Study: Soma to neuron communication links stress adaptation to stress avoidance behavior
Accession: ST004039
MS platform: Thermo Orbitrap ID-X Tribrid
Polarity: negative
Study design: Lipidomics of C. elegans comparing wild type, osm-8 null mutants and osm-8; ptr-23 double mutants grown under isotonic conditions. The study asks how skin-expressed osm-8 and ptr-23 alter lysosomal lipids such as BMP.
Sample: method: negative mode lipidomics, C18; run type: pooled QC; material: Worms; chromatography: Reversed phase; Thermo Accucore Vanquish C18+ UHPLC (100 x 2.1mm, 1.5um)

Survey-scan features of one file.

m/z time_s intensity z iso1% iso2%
583.4216 216 6.9e4 - - -
495.3689 216 6.6e4 - - -
569.4059 216 6.2e4 - - -
593.4786 216 5.0e4 - - -
625.4229 217 4.0e5 1 45 -
937.5141 217 3.7e5 1 62 -
530.1973 217 2.3e5 - - -
397.3320 217 2.0e5 1 35 -
469.3532 217 1.6e5 1 35 -
602.3461 217 1.5e5 - - -
369.2644 217 1.5e5 - - -
548.2970 217 1.5e5 - - -
371.2800 217 1.5e5 - - -
387.2750 217 1.4e5 - - -
950.5382 217 1.4e5 - - -
367.3215 217 1.3e5 - - -
385.2590 217 1.3e5 - - -
493.3895 217 1.2e5 - - -
386.1946 217 1.2e5 - - -
313.2020 217 1.2e5 - - -
960.5448 217 1.2e5 - - -
509.3845 217 1.1e5 - - -
399.3113 217 1.1e5 - - -
468.3775 217 1.0e5 - - -
483.3325 217 9.3e4 - - -
341.3059 217 9.3e4 - - -
397.2957 217 9.0e4 - - -
581.4422 217 9.0e4 - - -
425.2904 217 7.7e4 - - -
431.2647 217 7.6e4 - - -
962.5574 217 7.6e4 - - -
550.3146 217 7.6e4 - - -
397.2226 217 7.4e4 - - -
539.3951 217 7.4e4 - - -
555.4265 217 7.4e4 - - -
597.4370 217 7.0e4 - - -
427.2699 217 6.8e4 - - -
457.3168 217 6.8e4 - - -
273.1707 217 6.8e4 - - -
470.3932 217 5.5e4 - - -
541.3390 217 4.8e4 - - -
327.2540 219 2.6e5 - - -
311.2590 219 2.5e5 1 25 -
409.3320 219 2.2e5 - - -
382.3404 219 1.8e5 - - -
483.3689 219 1.6e5 - - -
926.5388 219 1.6e5 - - -
551.4315 219 1.2e5 - - -
327.2903 219 1.1e5 - - -
537.4157 219 9.7e4 - - -
731.4333 219 9.4e4 - - -
481.3533 219 9.4e4 - - -
567.4265 219 8.6e4 - - -
467.3376 219 8.5e4 - - -
409.2956 219 8.2e4 - - -
469.3167 219 7.9e4 - - -
527.3590 219 6.7e4 - - -
924.5230 219 6.2e4 - - -
611.4527 219 5.9e4 - - -
564.3440 221 2.3e5 - - -
413.3269 221 2.0e5 - - -
355.2851 221 1.7e5 - - -
748.4394 221 1.7e5 - - -
411.3113 221 1.3e5 - - -
471.3689 221 8.2e4 - - -
485.3845 221 7.7e4 - - -
942.5337 221 7.6e4 - - -
497.4209 221 6.3e4 - - -
296.2675 221 5.4e4 - - -
467.3740 222 2.3e5 - - -
353.3058 222 1.9e5 - - -
325.2748 222 1.6e5 - - -
437.3633 222 1.5e5 - - -
497.3846 222 1.5e5 - - -
427.3426 222 1.5e5 - - -
357.2644 222 1.0e5 - - -
441.3583 222 9.8e4 - - -
583.4579 222 8.9e4 - - -
564.3305 222 8.6e4 - - -
513.3795 222 7.5e4 - - -
405.2221 224 2.5e5 - - -
744.4450 224 2.5e5 - - -
462.2989 224 2.3e5 - - -
439.3790 224 1.8e5 1 32 -
739.0191 224 1.7e5 - - -
738.4558 224 1.6e5 1 33 -
720.4446 224 1.4e5 - - -
395.3164 224 1.4e5 - - -
388.3066 224 1.3e5 - - -
481.3896 224 1.2e5 - - -
495.4053 224 1.1e5 - - -
553.4110 224 8.0e4 - - -
620.3565 224 7.9e4 - - -
828.4663 224 7.6e4 - - -
497.3482 224 7.4e4 - - -
569.4422 224 7.1e4 - - -
310.2024 224 5.8e4 - - -
732.4451 224 5.8e4 - - -
346.2596 224 5.2e4 - - -
876.5027 224 5.0e4 - - -
627.4842 224 4.5e4 - - -
413.2541 224 4.5e4 - - -
411.3477 225 3.3e5 - - -
299.0263 225 2.4e5 - - -
681.2959 225 2.3e5 - - -
517.3380 225 1.8e5 - - -
795.2729 225 1.8e5 1 66 -
525.4160 225 1.3e5 1 40 -
948.5216 225 1.2e5 - - -
539.4316 225 1.1e5 - - -
433.1718 225 9.6e4 - - -
757.3271 225 9.6e4 - - -
375.2750 225 9.4e4 - - -
525.3794 225 8.5e4 - - -
908.5281 225 8.0e4 - - -
888.5236 225 7.8e4 - - -
565.4470 225 7.0e4 - - -
974.5595 225 6.8e4 - - -
513.3430 225 6.6e4 - - -
830.4818 225 6.3e4 - - -
401.2542 225 5.7e4 - - -
315.2540 225 5.4e4 - - -
309.2799 225 5.2e4 - - -
443.3012 225 5.0e4 - - -
485.2390 225 4.9e4 - - -
353.1966 225 4.5e4 - - -
636.3878 225 4.5e4 - - -
387.2385 225 4.5e4 - - -
503.2139 227 3.6e5 1 32 -
359.2200 227 3.3e5 - - -
358.2961 227 2.4e5 - - -
469.3896 227 1.5e5 - - -
383.3164 227 1.5e5 - - -
511.4002 227 1.5e5 - - -
353.2695 227 1.4e5 - - -
423.2727 227 1.3e5 - - -
425.3634 227 1.2e5 - - -
481.4260 227 1.0e5 - - -
331.2277 227 1.0e5 - - -
553.4473 227 9.0e4 - - -
423.3477 227 8.1e4 - - -
507.3324 227 7.8e4 - - -
625.4684 227 7.7e4 - - -
471.2597 227 7.5e4 - - -
465.3947 227 7.1e4 - - -
316.1483 227 5.8e4 - - -
487.2911 227 5.5e4 - - -
576.0936 227 5.4e4 - - -
611.4893 227 5.4e4 - - -
579.4630 227 5.3e4 - - -
455.3740 228 2.1e5 - - -
676.3807 228 1.4e5 - - -
590.3464 228 9.1e4 - - -
483.4053 228 8.1e4 - - -
756.4453 228 7.4e4 - - -
597.4737 228 4.9e4 - - -
613.4680 228 4.4e4 - - -
692.4140 230 2.8e5 1 40 -
414.3586 230 1.7e5 - - -
642.3773 230 9.2e4 - - -
898.5438 230 5.3e4 - - -
427.3062 231 1.6e5 - - -
395.3528 231 1.2e5 - - -
277.1808 231 5.5e4 - - -
812.4712 231 4.9e4 - - -
575.3460 233 1.8e5 - - -
309.2045 233 1.4e5 - - -
369.2433 233 1.1e5 - - -
858.4761 233 1.0e5 - - -
592.3621 233 9.7e4 - - -
788.4715 233 7.4e4 - - -
606.3414 233 6.8e4 - - -
770.4610 233 5.7e4 - - -
403.2697 233 4.5e4 - - -
501.1288 234 2.1e5 - - -
520.3042 234 1.0e5 - - -
718.4295 234 8.9e4 - - -
337.2748 234 8.0e4 - - -
527.4314 234 5.5e4 - - -
892.4809 234 5.3e4 - - -
916.5543 234 5.3e4 - - -
569.4785 234 4.9e4 - - -
418.2161 234 4.7e4 - - -
860.4915 236 1.2e5 - - -
634.3725 236 9.1e4 - - -
527.3587 236 8.0e4 - - -
439.1828 236 8.0e4 - - -
814.4870 236 7.2e4 - - -
886.5440 236 7.1e4 - - -
800.4709 236 6.5e4 - - -
555.4628 236 4.8e4 - - -
425.2908 236 4.6e4 - - -
412.3511 237 9.8e4 - - -
616.3617 237 9.6e4 - - -
842.4813 237 8.4e4 - - -
930.5690 237 7.3e4 - - -
535.4368 237 7.2e4 - - -
471.3326 237 6.0e4 - - -
623.4890 237 5.9e4 - - -
649.1121 237 5.4e4 - - -
315.2177 237 5.2e4 - - -
481.2288 237 5.2e4 - - -
332.1433 237 5.1e4 - - -
876.4861 237 4.8e4 - - -
313.0785 239 1.8e5 - - -
674.4033 239 9.4e4 - - -
335.1711 239 6.1e4 - - -
461.3119 240 3.7e5 1 36 -
506.3251 240 3.4e5 - - -
463.3277 240 2.0e5 - - -
451.3791 240 1.5e5 - - -
491.3377 240 1.5e5 - - -
630.3775 240 1.4e5 - - -
511.4367 240 8.5e4 - - -
952.5541 240 5.6e4 - - -
383.2073 240 5.4e4 - - -
496.4088 240 5.2e4 - - -
450.2989 242 3.5e5 - - -
608.3934 242 2.4e5 - - -
522.3200 242 2.1e5 - - -
335.2203 242 2.1e5 - - -
509.4209 242 1.7e5 - - -
912.5593 242 1.1e5 1 46 -
680.4136 242 7.5e4 - - -
890.5400 242 5.6e4 - - -
435.1514 243 3.1e5 - - -
455.3165 243 1.1e5 - - -
541.3744 243 9.9e4 - - -
914.5392 243 8.9e4 - - -
567.4629 243 8.8e4 - - -
772.4764 243 7.3e4 - - -
507.2447 243 6.2e4 - - -
666.3987 245 1.7e5 - - -
402.3224 245 1.4e5 - - -
679.4248 245 1.1e5 - - -
477.3221 245 1.1e5 - - -
784.4767 245 1.0e5 - - -
291.0907 245 1.0e5 - - -
844.4974 245 9.3e4 1 54 -
342.3012 245 9.1e4 - - -
583.1893 245 7.6e4 - - -
390.3124 245 7.1e4 - - -
501.2338 245 5.5e4 - - -
861.4955 245 5.2e4 - - -
457.1878 245 4.5e4 - - -
313.2748 246 3.5e5 1 23 -
452.3145 246 2.4e5 - - -
429.3219 246 2.0e5 - - -
359.1531 246 1.7e5 - - -
910.5442 246 1.4e5 1 53 -
360.1929 246 9.1e4 - - -
660.3882 246 6.9e4 - - -
872.5288 246 6.6e4 - - -
843.4853 246 5.9e4 - - -
531.3173 246 5.7e4 - - -
611.4889 246 4.7e4 - - -
562.3126 248 2.2e5 - - -
758.4609 248 1.3e5 - - -
457.2958 248 9.9e4 - - -
578.3464 248 7.6e4 - - -
734.4611 248 7.1e4 - - -
569.3696 248 6.4e4 - - -
487.2910 248 4.9e4 - - -
434.2112 248 4.3e4 - - -
507.3291 249 8.9e4 - - -
426.2318 249 6.1e4 - - -
510.4244 249 5.9e4 - - -
525.4524 249 4.6e4 - - -
569.1370 251 1.7e5 1 43 -
329.2485 251 9.7e4 - - -
900.5384 251 9.6e4 - - -
827.4901 251 7.3e4 - - -
295.1187 251 5.0e4 - - -
643.1558 251 4.9e4 - - -
427.2699 251 4.7e4 - - -
916.5327 252 4.0e5 1 52 -
279.2229 252 2.2e5 - - -
323.2203 252 1.5e5 - - -
545.3693 252 9.3e4 - - -
523.4366 252 6.0e4 - - -
904.5551 252 5.1e4 - - -
476.3146 254 1.3e5 - - -
443.2388 254 1.2e5 - - -
618.3778 254 8.9e4 - - -
808.4768 254 7.0e4 - - -
509.1702 254 6.2e4 - - -
575.3071 254 5.3e4 - - -
587.1473 254 5.0e4 - - -
589.3230 254 4.7e4 - - -
296.2676 254 4.6e4 - - -
409.2956 254 4.6e4 - - -
465.1983 255 2.1e5 - - -
279.2412 255 2.1e5 - - -
293.0701 255 1.8e5 - - -
609.5097 255 1.2e5 - - -
447.1873 255 8.5e4 - - -
330.1640 255 6.7e4 - - -
816.5026 255 5.7e4 - - -
495.4416 255 5.7e4 - - -
473.2746 255 5.5e4 - - -
623.4889 255 5.4e4 - - -
563.3071 255 5.3e4 - - -
431.2648 255 5.1e4 - - -
760.4763 255 4.7e4 - - -
416.0218 255 4.6e4 - - -
398.2334 257 1.5e5 - - -
604.3618 257 1.3e5 - - -
355.3215 257 8.8e4 - - -
596.3932 257 7.5e4 - - -
390.1848 257 4.5e4 - - -
854.5182 259 7.0e4 - - -
620.3569 259 6.3e4 - - -
338.2394 259 5.8e4 - - -
255.2405 259 5.5e4 - - -
382.3324 260 1.6e5 - - -
892.5334 260 1.4e5 1 52 -
650.4037 260 8.3e4 - - -
499.4003 260 6.1e4 - - -
403.2699 260 5.5e4 - - -
507.3326 262 2.4e5 - - -
421.3440 262 1.9e5 - - -
606.3778 262 1.3e5 - - -
898.5445 262 5.1e4 - - -
888.5593 263 6.6e4 - - -
798.4919 263 6.5e4 - - -
474.2862 263 5.1e4 - - -
915.5423 263 4.6e4 - - -
359.1534 265 3.5e5 - - -
584.2204 265 1.0e5 - - -
409.3684 265 8.2e4 - - -
563.2349 265 7.8e4 - - -
796.4762 265 6.8e4 - - -
635.2176 265 6.8e4 - - -
830.5177 265 6.3e4 - - -
932.5850 265 5.8e4 - - -
531.2444 265 5.0e4 - - -
880.5339 265 4.9e4 - - -
494.3250 266 3.6e5 - - -
459.2420 266 1.1e5 - - -
658.4083 266 6.9e4 - - -
521.2243 266 6.3e4 - - -
519.2446 266 6.3e4 - - -
393.2127 266 5.4e4 - - -
309.2799 266 4.5e4 - - -
563.2708 266 4.4e4 - - -
918.5484 268 1.7e5 1 64 -
432.3328 268 1.4e5 - - -
441.3219 268 1.0e5 - - -
340.2856 268 8.0e4 - - -
479.4104 268 7.3e4 - - -
786.4917 268 7.0e4 - - -
529.2654 268 6.4e4 - - -
546.3175 269 3.0e5 - - -
894.5492 269 2.6e5 1 57 -
644.3930 269 1.5e5 - - -
549.2917 269 6.9e4 - - -
507.2445 269 5.7e4 - - -
300.1533 269 5.5e4 - - -
485.2754 269 5.4e4 - - -
483.3326 269 5.1e4 - - -
493.2478 271 1.4e5 - - -
399.3112 271 5.6e4 - - -
491.2130 271 4.4e4 - - -
367.2276 272 2.4e5 - - -
465.1981 272 1.3e5 - - -
293.0702 272 1.1e5 - - -
842.5180 272 8.0e4 - - -
355.2123 272 5.4e4 - - -
551.3071 272 5.2e4 - - -
448.2265 272 4.8e4 - - -
548.3332 274 2.6e5 - - -
339.1447 274 8.7e4 - - -
327.2905 274 8.2e4 - - -
277.1808 274 6.4e4 - - -
347.2073 274 5.7e4 - - -
429.2855 274 5.7e4 - - -
376.1692 274 5.4e4 - - -
427.2698 274 5.0e4 - - -
309.1341 274 4.4e4 - - -
527.3587 274 4.3e4 - - -
267.2424 275 2.7e5 - - -
267.2224 275 2.5e5 - - -
267.2405 275 2.0e5 - - -
398.3274 275 1.8e5 - - -
876.5603 275 1.0e5 1 55 -
523.4729 275 7.7e4 - - -
559.3124 275 5.6e4 - - -
425.2907 275 5.5e4 - - -
315.2175 275 5.5e4 - - -
901.5416 275 5.1e4 - - -
441.2854 275 4.8e4 - - -
431.2388 277 1.7e5 - - -
403.3062 277 1.7e5 - - -
499.3636 277 9.7e4 - - -
643.1554 277 9.1e4 1 56 -
868.5333 277 7.0e4 1 52 -
316.1482 277 6.5e4 - - -
346.1586 277 5.4e4 - - -
339.1811 277 5.3e4 - - -
258.1427 277 5.2e4 - - -
